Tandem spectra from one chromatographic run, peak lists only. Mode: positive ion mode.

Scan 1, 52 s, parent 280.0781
252.0930:115 / 251.0813:999 / 233.0689:331 / 225.0663:150 / 213.9182:115 / 209.0377:83 / 207.0534:254 / 205.0403:83 / 189.0444:168 / 189.0221:112 / 175.1525:99 / 163.0317:323 / 118.9994:158 / 100.9922:91

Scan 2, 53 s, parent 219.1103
219.1117:606 / 217.1050:999 / 203.1781:44 / 202.1144:44 / 194.9375:42 / 190.0797:38 / 184.1003:38 / 176.9343:31 / 175.0578:33 / 141.0697:36 / 122.1251:56 / 103.0802:56 / 90.0560:34 / 84.9655:31

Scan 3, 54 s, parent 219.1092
219.1110:344 / 217.1038:999 / 214.9247:38 / 206.1924:67 / 184.0956:48 / 172.1251:41 / 160.0988:32 / 103.0707:41 / 81.0683:45

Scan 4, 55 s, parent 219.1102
217.1033:999 / 217.0462:74 / 203.1814:98 / 202.1082:143 / 196.9559:141 / 175.0946:106 / 146.9947:77 / 143.9977:66

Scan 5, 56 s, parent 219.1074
219.1079:999 / 217.1066:747 / 213.9534:96 / 202.1087:44 / 200.0989:71 / 189.0419:55 / 187.0316:80 / 184.1027:91 / 177.0923:74 / 175.1114:66 / 168.9623:69 / 149.0424:66 / 117.9565:63 / 87.0436:82

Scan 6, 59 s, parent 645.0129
645.0222:999 / 571.9662:586 / 407.3035:651 / 402.4263:586 / 395.9792:695 / 367.0874:651 / 359.9416:608 / 357.2301:586 / 347.2288:543 / 275.9830:586 / 231.0847:651 / 223.0056:543 / 177.0981:673 / 129.0507:564

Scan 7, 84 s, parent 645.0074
586.8706:611 / 574.5229:833 / 521.9476:527 / 508.8854:472 / 500.5783:777 / 468.5005:943 / 455.0995:500 / 437.0226:639 / 397.0962:777 / 389.9850:444 / 293.0904:721 / 202.8942:527 / 183.1493:999

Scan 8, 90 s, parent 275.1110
275.1115:999 / 266.9672:28 / 260.1046:23 / 259.1172:41 / 252.0824:28 / 250.9877:21 / 248.9505:39 / 233.9025:27 / 231.0854:43 / 228.9725:28 / 189.0555:28

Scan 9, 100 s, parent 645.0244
601.1104:622 / 588.0975:510 / 577.9155:999 / 565.1221:488 / 547.9093:577 / 501.9343:977 / 484.1658:644 / 414.7220:666 / 343.9894:533 / 328.8601:533 / 321.0180:799 / 320.8854:622 / 185.0136:533 / 111.0409:644

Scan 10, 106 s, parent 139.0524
139.0526:999 / 137.0109:26 / 135.0515:60 / 135.0316:42 / 126.9746:49 / 126.0453:251 / 124.0736:39 / 119.9579:38 / 119.0022:67 / 116.9724:38 / 113.0306:56 / 100.9921:105 / 95.0857:38 / 82.0187:34

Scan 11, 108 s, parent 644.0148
644.0168:999 / 642.3499:55 / 627.0211:68 / 612.5510:68 / 608.9326:53 / 602.0156:166 / 597.7184:75 / 591.1414:104 / 569.0046:53 / 562.8755:53 / 504.8618:55 / 407.1008:109 / 331.0877:53 / 306.8726:82

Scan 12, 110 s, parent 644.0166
639.0478:618 / 623.0106:690 / 602.0059:880 / 591.4549:690 / 574.0170:595 / 540.8131:690 / 535.9410:595 / 443.0341:738 / 439.0477:690 / 375.0359:642 / 369.0997:690 / 338.9452:618 / 143.0515:642 / 135.1131:999

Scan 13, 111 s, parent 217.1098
200.9736:303 / 187.9231:257 / 173.0915:363 / 172.1333:999 / 138.0893:288 / 130.9614:651 / 126.0553:469 / 125.0562:424 / 109.0995:394

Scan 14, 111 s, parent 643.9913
582.0040:590 / 529.0302:931 / 523.0679:545 / 434.0276:545 / 415.1465:999 / 415.0945:590 / 339.1703:749 / 322.0475:613 / 310.9333:613 / 286.9352:681 / 261.9132:590 / 224.9359:885 / 131.0473:545 / 108.0836:908

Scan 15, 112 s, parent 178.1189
178.1223:999 / 172.9562:135 / 158.9744:74 / 150.0107:53 / 137.0088:51 / 119.0507:264 / 118.9181:64

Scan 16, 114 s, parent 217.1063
217.1029:999 / 195.9667:102 / 194.9553:132 / 182.0773:53 / 132.0489:89

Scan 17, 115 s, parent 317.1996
303.1334:66 / 294.0010:72 / 282.1421:56 / 281.1585:82 / 263.1506:600 / 185.0870:58 / 179.0427:64 / 175.0974:395 / 167.0233:105 / 157.0880:64 / 131.0714:68 / 113.0637:62 / 89.0560:66 / 87.0448:999

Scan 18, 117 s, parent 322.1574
322.1573:124 / 317.1010:32 / 304.1471:183 / 303.1414:999 / 280.1764:36 / 278.0106:32 / 210.8496:33 / 166.9931:39 / 129.0390:34

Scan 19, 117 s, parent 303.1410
303.1413:999 / 298.9120:82 / 279.9929:92 / 262.7935:80 / 242.0186:77 / 235.0203:77 / 176.1498:85 / 162.9762:80 / 147.1155:94 / 147.0968:85 / 133.0604:89 / 103.0390:104 / 98.0566:97 / 91.0591:87

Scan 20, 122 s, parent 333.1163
333.1178:999 / 331.1875:87 / 331.1542:87 / 331.0930:84 / 327.0790:78 / 317.0730:75 / 315.1845:78 / 302.1660:75 / 223.1569:81 / 152.0759:113 / 113.1378:113 / 98.9764:116 / 90.0536:84 / 80.9515:110

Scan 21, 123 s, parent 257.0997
257.1006:999 / 241.1808:40 / 239.1508:89 / 230.2419:33 / 221.0669:43 / 215.0473:49 / 170.9537:40 / 165.0623:52 / 120.0792:63 / 116.9652:65 / 116.0048:52 / 111.0096:54 / 89.0614:54

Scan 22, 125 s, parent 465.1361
465.1374:999 / 463.1225:157 / 457.1710:96 / 371.1678:99 / 339.2236:83 / 325.1296:80 / 305.1397:80 / 274.9376:83 / 268.1119:80 / 261.0558:96 / 229.1309:80 / 220.0629:74 / 143.0323:118 / 109.1019:131

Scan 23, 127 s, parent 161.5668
159.0161:59 / 150.0474:93 / 148.0548:453 / 145.0151:117 / 140.0574:115 / 139.0534:999 / 137.9871:64 / 135.0482:168 / 130.0642:83 / 127.0462:91 / 127.0328:93 / 126.0451:658 / 113.0362:187 / 100.0297:83

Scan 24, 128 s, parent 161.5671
148.0600:443 / 145.0194:104 / 142.9548:90 / 139.0540:999 / 134.9822:136 / 130.9432:86 / 126.0447:520 / 122.0432:172 / 119.0027:122 / 117.0349:235 / 113.0370:240 / 100.9917:212

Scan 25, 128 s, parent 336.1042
336.1072:689 / 334.1138:999 / 293.1706:253 / 293.0797:534 / 277.0960:443 / 265.0985:338 / 261.8315:260 / 251.0808:443 / 247.0753:302 / 233.0685:338 / 222.0187:253 / 207.0472:274 / 177.0420:513 / 81.0541:324

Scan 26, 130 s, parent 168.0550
168.0579:999 / 155.0485:83 / 151.0949:57 / 145.0206:63 / 143.9631:32 / 138.9768:48 / 126.0436:269 / 125.9876:50 / 115.0114:50 / 112.0264:77 / 86.9752:52 / 84.9618:101

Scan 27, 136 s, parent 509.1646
509.1669:999 / 507.2604:59 / 441.2510:80 / 425.1649:123 / 403.1363:72 / 327.1365:182 / 315.3445:74 / 286.9491:65 / 281.0924:72 / 279.0681:76 / 218.0125:57 / 213.0560:65 / 177.0495:68 / 131.0078:63

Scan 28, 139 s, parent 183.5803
182.0652:54 / 181.0407:222 / 172.8283:52 / 163.0295:80 / 162.0677:49 / 161.0658:999 / 159.9684:107 / 148.0559:141 / 143.0027:37 / 139.0499:257 / 126.0441:77 / 118.9998:55 / 117.0363:55 / 89.0579:37

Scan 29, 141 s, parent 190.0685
190.0685:999 / 177.0428:63 / 168.0564:48 / 161.0655:338 / 160.9842:43 / 155.0447:54 / 154.0387:41 / 152.0645:55 / 148.0546:118 / 145.0171:62 / 139.0511:167 / 134.9732:49 / 126.0459:72 / 123.0381:45

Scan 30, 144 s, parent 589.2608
589.2537:999 / 586.0533:261 / 569.2924:122 / 550.2886:113 / 481.2527:104 / 470.2885:97 / 437.2366:113 / 370.8899:116 / 336.9332:97 / 270.0445:113 / 261.1314:104 / 239.0214:97 / 204.0897:151 / 203.0931:113

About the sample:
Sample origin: Homo sapiens
MS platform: maXis impact HD
Sample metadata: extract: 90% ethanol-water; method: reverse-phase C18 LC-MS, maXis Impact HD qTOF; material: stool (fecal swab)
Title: American Gut Phase 1 - Metabolomics
